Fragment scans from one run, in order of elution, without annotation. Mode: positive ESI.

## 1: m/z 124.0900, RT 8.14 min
115.970:3 116.971:2 124.088:100

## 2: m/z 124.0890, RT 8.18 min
85.078:3 107.053:2 124.087:100

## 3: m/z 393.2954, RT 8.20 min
109.930:6 149.024:100 162.903:11 167.026:19 180.088:10 184.079:8 184.881:8 239.228:5 253.141:6 256.951:5 264.256:5 279.153:5 285.122:5 317.057:5 333.797:5 370.776:6 391.103:6 393.300:32

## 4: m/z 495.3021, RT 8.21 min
98.983:6 180.909:4 184.075:9 184.890:9 185.866:4 239.244:4 244.975:5 283.172:5 284.810:4 310.835:8 319.134:4 326.991:4 328.816:4 408.767:4 434.902:4 449.349:4 477.335:4 495.300:100

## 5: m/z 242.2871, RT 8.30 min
90.978:6 99.117:6 172.990:8 184.892:16 187.144:6 202.870:7 205.194:6 242.284:100

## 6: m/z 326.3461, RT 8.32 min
82.945:8 90.976:5 184.887:12 210.875:7 233.154:9 233.893:8 252.125:9 263.868:6 263.892:14 267.268:10 279.886:7 282.903:6 284.291:23 285.303:8 310.124:6 326.342:100

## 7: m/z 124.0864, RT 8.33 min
107.062:3 124.088:100

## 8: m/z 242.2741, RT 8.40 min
141.167:66 164.909:66 184.890:100

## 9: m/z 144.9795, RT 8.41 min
104.031:4 118.959:5 119.976:3 121.967:100 122.965:4 123.963:12 131.966:10 144.980:26

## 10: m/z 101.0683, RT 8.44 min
83.086:12 96.940:9 98.008:8 99.003:17 101.071:100

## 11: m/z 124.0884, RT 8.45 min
83.061:2 84.060:3 107.060:3 116.972:2 124.087:100

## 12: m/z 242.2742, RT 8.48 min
147.094:51 162.109:100 183.138:85 188.102:46 190.008:39 200.096:41

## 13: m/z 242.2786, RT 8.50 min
90.975:57 116.973:40 182.041:34 184.887:100 228.887:45

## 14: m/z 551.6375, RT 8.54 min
79.054:49 93.068:59 170.981:43 189.113:41 194.136:49 222.864:63 223.221:43 255.163:47 271.238:43 296.257:41 298.344:100 299.302:53 309.121:47 381.287:47 389.264:49 481.227:57 487.328:47 503.967:45

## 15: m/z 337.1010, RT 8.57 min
83.086:3 152.009:3 184.880:3 221.230:3 271.862:2 283.123:4 291.901:3 294.919:3 322.327:2 324.965:4 335.168:2 335.224:7 337.106:100

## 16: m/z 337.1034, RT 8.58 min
95.086:6 111.118:3 140.069:4 169.033:4 175.132:5 179.090:5 201.857:4 273.123:7 314.015:4 337.102:100

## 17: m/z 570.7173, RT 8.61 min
80.947:13 87.041:10 174.072:9 191.143:11 217.083:10 228.106:10 263.167:13 284.270:9 300.292:9 336.940:12 347.782:9 442.716:9 522.688:10 546.369:20 561.209:16 561.288:13 568.485:9 570.720:100

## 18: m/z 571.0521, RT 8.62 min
80.950:4 90.978:11 117.091:4 184.889:7 186.116:4 215.131:5 283.256:6 287.343:4 344.188:4 344.775:9 445.153:4 446.176:4 509.274:6 554.226:5 561.359:4 568.571:6 569.466:7 571.049:100

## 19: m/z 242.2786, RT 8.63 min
85.080:55 85.099:100 116.974:57 184.886:55 199.005:43 201.921:33 225.149:31

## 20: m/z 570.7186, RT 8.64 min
80.947:4 107.965:4 117.090:6 146.114:5 157.017:4 184.889:4 233.086:4 283.285:4 300.295:4 300.331:5 336.924:7 383.785:4 384.769:6 387.852:4 437.227:4 489.309:4 568.564:6 570.724:100

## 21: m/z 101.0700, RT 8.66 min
74.935:5 83.086:6 101.071:100

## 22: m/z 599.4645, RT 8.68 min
82.946:8 87.049:6 90.979:6 134.026:7 152.148:6 162.903:7 184.889:19 241.069:7 284.815:8 285.250:8 361.164:7 371.164:12 384.761:7 429.750:8 535.683:7 553.427:6 553.509:6 599.462:100

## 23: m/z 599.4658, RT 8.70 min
76.930:6 80.943:4 87.043:5 94.067:6 159.033:4 190.900:12 258.856:4 296.848:5 303.824:6 334.890:4 369.795:4 463.804:4 584.695:5 596.435:4 596.594:8 597.018:6 597.607:9 599.462:100

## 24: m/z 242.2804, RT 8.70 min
85.101:9 116.975:7 175.000:8 183.109:8 184.886:12 190.153:5 226.102:5 227.861:4 242.282:100

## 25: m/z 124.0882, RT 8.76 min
81.074:1 82.939:1 83.057:1 83.086:1 115.962:1 124.087:100

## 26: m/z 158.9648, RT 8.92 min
90.977:100 117.955:6 119.941:5 132.056:7 133.998:5 135.968:6

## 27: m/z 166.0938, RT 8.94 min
107.065:7 108.006:7 124.065:6 124.088:34 125.077:19 137.961:6 153.983:7 166.098:100

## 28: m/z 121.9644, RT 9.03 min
121.076:7 121.966:100 122.078:10 122.097:10

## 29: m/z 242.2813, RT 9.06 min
82.015:7 85.104:4 99.114:4 127.146:3 176.928:3 184.884:22 203.888:3 208.886:7 242.285:100

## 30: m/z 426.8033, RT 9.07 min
85.031:10 90.977:83 111.080:14 156.100:13 163.113:32 165.088:100 173.144:17 177.092:19 190.902:15 191.105:20 201.169:10 215.145:13 219.172:10 226.954:15 233.151:19 289.218:14 356.294:12 382.757:13

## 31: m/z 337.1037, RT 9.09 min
82.945:2 129.992:2 167.144:3 167.924:3 169.028:3 169.105:2 177.164:2 245.953:5 268.960:3 269.865:4 296.962:3 301.283:3 321.162:3 337.106:100

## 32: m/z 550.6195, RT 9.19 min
90.979:66 131.088:18 165.087:18 180.916:23 215.108:23 216.926:47 223.069:20 226.949:27 276.938:23 298.351:100 299.348:56 326.833:20 348.892:19 384.736:44 542.985:19 547.394:44 547.503:19 548.349:24

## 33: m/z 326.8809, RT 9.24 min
80.950:6 90.977:100 108.983:4 113.093:6 148.014:5 158.963:42 176.994:6 182.111:4 184.890:3 190.902:6 197.107:5 217.194:4 233.893:4 261.890:17 262.896:5 281.874:4 285.916:3 324.794:5

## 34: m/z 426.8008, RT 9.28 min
90.976:100 184.887:30 190.899:6 191.043:6 191.905:8 208.909:14 219.134:7 292.155:10 299.117:10 310.840:10 311.825:7 322.155:7 357.142:7 357.874:8 383.291:12 385.172:7 424.449:12 425.180:12

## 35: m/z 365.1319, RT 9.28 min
80.944:6 90.975:55 151.112:6 158.963:34 182.967:7 184.887:5 226.929:6 226.955:33 227.947:11 230.085:5 252.878:31 253.050:9 268.894:5 296.872:6 320.824:6 330.314:5 347.087:7 365.135:100

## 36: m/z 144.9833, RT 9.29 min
121.966:100 123.964:4 131.962:12 144.982:25

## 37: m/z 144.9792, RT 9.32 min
121.966:100 123.965:4 131.961:10 144.982:24

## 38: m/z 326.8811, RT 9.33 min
90.977:100 148.010:7 158.963:52 159.958:8 160.990:7 185.040:6 190.906:18 195.979:9 217.891:7 219.899:6 251.910:8 261.886:8 261.992:6 262.268:7 264.889:7 281.912:11 282.903:6 310.309:6

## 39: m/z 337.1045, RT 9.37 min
95.088:4 169.033:3 170.126:2 184.888:3 191.066:4 200.861:2 229.164:4 234.760:3 238.904:3 250.741:5 269.069:4 316.989:2 324.128:3 330.958:3 337.106:100

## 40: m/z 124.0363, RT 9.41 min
83.061:100 84.054:44 107.063:32 120.994:47

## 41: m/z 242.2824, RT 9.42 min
90.956:8 107.968:18 158.013:7 158.063:8 184.885:9 185.882:7 186.094:11 200.093:6 226.176:6 242.282:100

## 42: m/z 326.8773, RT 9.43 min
90.977:100 91.977:5 116.966:5 137.059:13 158.963:71 160.964:6 172.991:6 190.855:7 190.905:7 210.885:5 221.131:6 249.158:7 258.957:9 261.896:12 281.884:5 283.145:7 325.168:10 325.285:6

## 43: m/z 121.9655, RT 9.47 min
121.074:7 121.965:100 122.060:5 122.097:36

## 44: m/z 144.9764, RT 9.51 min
121.966:100 123.962:5 131.963:11

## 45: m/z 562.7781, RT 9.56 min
90.976:22 135.113:7 143.110:7 158.963:20 200.941:7 226.950:100 299.302:7 309.335:8 310.310:17 311.305:10 326.880:12 357.199:8 396.976:8 559.378:10 559.513:45 560.373:9 560.442:11 560.523:58

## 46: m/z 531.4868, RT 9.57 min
90.978:29 101.073:5 140.072:5 158.965:25 184.887:6 226.846:5 226.908:8 226.953:63 227.955:8 274.911:4 326.990:4 329.155:4 362.932:6 395.165:5 443.839:4 447.021:4 529.394:7 531.485:100

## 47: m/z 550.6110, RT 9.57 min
80.949:25 87.041:18 106.950:18 123.926:16 158.965:30 216.925:30 298.345:100 299.354:37 307.025:19 326.814:18 367.202:21 381.197:16 385.879:16 426.432:16 481.209:26 547.405:21 548.390:20 548.612:18

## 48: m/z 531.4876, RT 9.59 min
90.976:9 158.964:18 170.971:3 184.978:3 209.878:2 226.916:4 226.952:65 246.117:3 284.810:3 336.927:2 366.857:3 393.006:3 395.859:3 397.909:3 415.800:3 507.329:2 529.323:3 531.485:100

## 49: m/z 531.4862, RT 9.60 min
90.977:7 108.991:2 158.964:17 159.965:2 184.888:4 224.113:2 226.950:45 227.960:4 228.962:2 240.970:2 256.961:3 268.097:2 294.903:2 315.153:1 361.151:1 362.944:2 529.385:3 531.486:100

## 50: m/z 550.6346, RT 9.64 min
80.951:2 158.958:2 185.880:2 216.918:7 256.936:2 279.194:2 296.337:2 298.347:5 299.355:4 319.137:2 324.893:2 341.119:2 401.146:2 413.223:2 506.730:2 545.006:2 548.467:2 550.631:100

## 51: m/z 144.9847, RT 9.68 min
121.966:100 122.967:3 123.966:6 131.962:11 144.982:26

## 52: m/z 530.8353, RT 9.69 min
90.978:32 91.121:6 106.969:7 158.961:27 171.022:5 190.896:7 191.907:5 192.917:5 204.987:5 226.952:100 294.961:9 339.043:5 362.925:13 416.965:5 458.986:7 459.405:6 467.806:6 486.979:6

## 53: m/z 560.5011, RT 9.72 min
82.945:5 90.974:10 158.963:32 190.976:4 226.953:43 227.976:8 233.030:5 252.873:6 259.002:5 273.266:5 287.070:9 299.124:4 326.869:5 352.806:6 390.961:5 445.937:7 447.300:6 560.499:100

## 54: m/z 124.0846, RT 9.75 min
83.061:2 107.060:1 124.087:100

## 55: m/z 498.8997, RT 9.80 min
82.956:8 90.976:41 158.964:41 162.907:6 172.955:6 191.901:7 222.989:7 225.911:6 226.158:9 226.900:8 226.953:100 230.967:6 236.019:7 294.941:7 388.966:6 432.986:6 435.380:8 495.823:8

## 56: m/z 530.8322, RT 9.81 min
88.048:4 90.976:32 102.067:3 140.977:5 158.958:14 184.884:3 192.034:3 200.957:4 226.950:100 227.956:7 326.958:5 355.148:4 362.945:7 414.075:3 438.862:3 462.937:4 464.186:4 487.212:4

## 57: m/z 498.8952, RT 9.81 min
90.976:42 132.984:5 158.964:22 176.973:5 184.885:6 211.093:6 226.874:6 226.908:5 226.951:100 234.035:6 294.939:8 341.159:6 362.923:18 388.845:8 430.207:5 452.058:6 496.293:6 497.165:5

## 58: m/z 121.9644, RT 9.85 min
121.966:100 122.095:14

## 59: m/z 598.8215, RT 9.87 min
90.977:16 158.963:27 162.996:4 195.972:6 226.952:100 258.902:6 287.150:5 294.936:9 338.023:5 362.930:39 363.934:5 385.206:5 430.915:14 504.935:5 595.747:5 596.376:7 596.494:7 596.594:6

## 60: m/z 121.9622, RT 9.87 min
80.942:88 94.899:100

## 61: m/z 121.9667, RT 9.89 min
83.043:5 106.067:3 121.967:100

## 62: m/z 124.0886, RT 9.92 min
107.060:1 122.084:1 124.087:100

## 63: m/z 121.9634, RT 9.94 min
120.986:10 121.966:100 122.062:3 122.078:5 122.096:16

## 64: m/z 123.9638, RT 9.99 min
83.062:9 123.965:100

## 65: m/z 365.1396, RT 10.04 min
90.977:100 133.981:7 144.165:9 147.003:6 158.933:6 158.964:52 184.891:16 193.087:5 202.992:4 218.983:5 226.952:75 230.984:5 243.082:6 251.010:4 304.163:7 309.133:5 320.863:7 365.137:82

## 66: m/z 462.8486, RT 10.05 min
90.977:30 117.091:5 123.041:4 152.968:4 158.964:41 189.017:7 190.916:6 191.017:8 206.930:5 226.951:100 228.946:5 243.281:4 259.111:7 261.908:4 294.934:6 302.046:4 352.812:5 461.310:5

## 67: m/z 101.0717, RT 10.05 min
83.084:8 101.072:100

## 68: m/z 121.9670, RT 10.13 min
120.989:4 121.966:100 122.072:8 122.097:28

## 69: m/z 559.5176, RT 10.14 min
90.977:34 129.004:7 158.963:37 159.963:8 169.131:8 200.952:11 216.924:15 217.083:8 218.922:15 226.954:31 253.141:13 256.963:9 265.873:8 326.882:10 420.910:13 422.990:8 557.479:12 559.518:100

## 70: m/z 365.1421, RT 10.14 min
80.949:11 90.978:100 92.980:5 108.057:7 152.073:6 158.964:86 159.963:7 161.021:8 226.951:99 227.957:13 229.044:7 230.981:5 231.058:9 231.100:10 252.888:6 285.049:6 297.132:5 303.122:6

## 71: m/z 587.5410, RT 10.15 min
90.976:45 135.005:46 158.963:52 177.052:42 204.035:42 216.931:100 240.981:43 241.056:42 255.939:49 278.167:36 337.098:37 352.889:37 405.093:37 408.970:51 420.888:67 453.091:49 518.941:42 585.491:98

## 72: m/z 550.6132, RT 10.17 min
90.964:16 137.830:19 148.937:17 214.985:20 216.916:16 221.075:16 228.081:20 243.945:27 298.345:100 299.344:18 300.985:20 341.156:19 358.955:16 363.700:18 380.001:20 417.219:16 481.210:18 483.205:16

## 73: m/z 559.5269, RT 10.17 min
90.976:26 103.060:14 125.095:16 158.958:30 172.977:12 184.893:11 196.970:13 216.922:34 226.952:100 263.958:11 294.925:13 323.152:12 422.919:15 512.978:22 542.882:13 557.409:23 557.681:14 557.988:13

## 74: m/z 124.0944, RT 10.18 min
83.060:100 83.108:50 84.054:43 118.904:43

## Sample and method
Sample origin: Homo sapiens
Mass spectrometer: impact
Study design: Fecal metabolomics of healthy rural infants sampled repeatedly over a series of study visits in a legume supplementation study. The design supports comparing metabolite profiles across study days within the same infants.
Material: feces
Time: day 0
Extract: ethanol-water (9:1)
Clinical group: healthy
Method: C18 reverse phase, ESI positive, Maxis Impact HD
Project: Malawi Legume Study
Keywords: Stool, metabolomics
